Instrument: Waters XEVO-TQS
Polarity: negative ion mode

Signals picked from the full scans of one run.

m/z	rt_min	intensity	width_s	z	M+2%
137.960	23.95	2.8e6	53	-	-
263.889	24.00	3.2e6	45	-	-
236.232	24.00	2.9e6	32	-	-
170.868	24.04	4.2e6	129	-	-
296.794	24.04	3.7e6	29	-	-
159.152	24.04	3.1e6	16	-	-
58.442	24.04	2.2e6	24	-	-
119.201	24.08	4.2e6	29	-	-
374.829	24.08	4.0e6	18	-	-
274.708	24.08	3.2e6	42	-	-
255.630	24.08	3.0e6	42	-	-
221.060	24.08	3.0e6	61	-	-
325.665	24.08	2.6e6	37	-	-
143.082	24.08	2.6e6	18	-	-
217.667	24.13	3.4e6	18	-	-
115.232	24.13	2.6e6	24	-	-
267.922	24.17	3.0e6	29	-	-
268.690	24.17	2.8e6	21	-	-
293.401	24.22	3.3e6	21	-	-
277.076	24.22	3.0e6	16	-	-
324.513	24.22	2.7e6	13	-	-
157.295	24.26	3.5e6	32	-	-
178.550	24.26	3.2e6	53	-	-
246.347	24.26	2.9e6	16	-	-
382.831	24.30	4.0e6	24	-	-
382.895	24.30	3.5e6	34	-	-
267.794	24.30	3.2e6	37	-	-
264.081	24.30	3.0e6	21	-	-
285.847	24.30	3.0e6	21	-	-
213.185	24.30	3.0e6	37	-	-
185.785	24.30	3.0e6	16	-	-
298.650	24.35	4.1e6	40	-	-
241.482	24.35	3.2e6	32	-	-
289.688	24.35	3.1e6	16	-	-
232.263	24.35	3.1e6	37	-	-
241.802	24.35	3.1e6	21	-	-
197.180	24.35	2.8e6	21	-	-
249.100	24.35	2.7e6	26	-	-
172.724	24.35	2.5e6	16	-	-
218.307	24.35	2.5e6	24	-	-
375.213	24.35	2.4e6	32	-	-
221.252	24.35	2.3e6	26	-	-
289.496	24.39	3.2e6	18	-	-
150.957	24.39	2.4e6	45	-	-
269.202	24.43	3.4e6	40	-	-
219.843	24.43	3.2e6	26	-	-
289.624	24.43	2.9e6	37	-	-
309.661	24.43	2.9e6	21	-	-
239.113	24.43	2.8e6	13	-	-
239.241	24.43	2.8e6	29	-	-
114.464	24.43	2.6e6	29	-	-
289.432	24.48	3.5e6	26	-	-
274.964	24.48	3.2e6	24	-	-
236.361	24.48	3.2e6	47	-	-
267.986	24.48	3.1e6	47	-	-
277.140	24.48	2.9e6	34	-	-
285.719	24.48	2.7e6	21	-	-
185.913	24.48	2.5e6	18	-	-
339.493	24.52	3.4e6	79	-	-
263.633	24.52	2.9e6	53	-	-
226.950	24.52	2.9e6	26	-	-
235.976	24.57	4.0e6	61	-	-
268.946	24.57	3.7e6	90	-	-
383.215	24.57	3.5e6	24	-	-
220.036	24.57	3.2e6	32	-	-
267.858	24.57	3.0e6	71	-	-
275.028	24.57	2.9e6	42	-	-
265.425	24.57	2.8e6	40	-	-
137.896	24.57	2.4e6	42	-	-
309.853	24.61	3.8e6	24	-	-
268.178	24.61	2.9e6	18	-	-
290.072	24.61	2.8e6	21	-	-
227.014	24.61	2.6e6	37	-	-
236.040	24.61	2.6e6	11	-	-
274.708	24.65	3.4e6	24	-	-
277.268	24.65	3.0e6	21	-	-
217.603	24.65	2.8e6	24	-	-
196.988	24.79	3.4e6	21	-	-
286.039	24.83	2.9e6	50	-	-
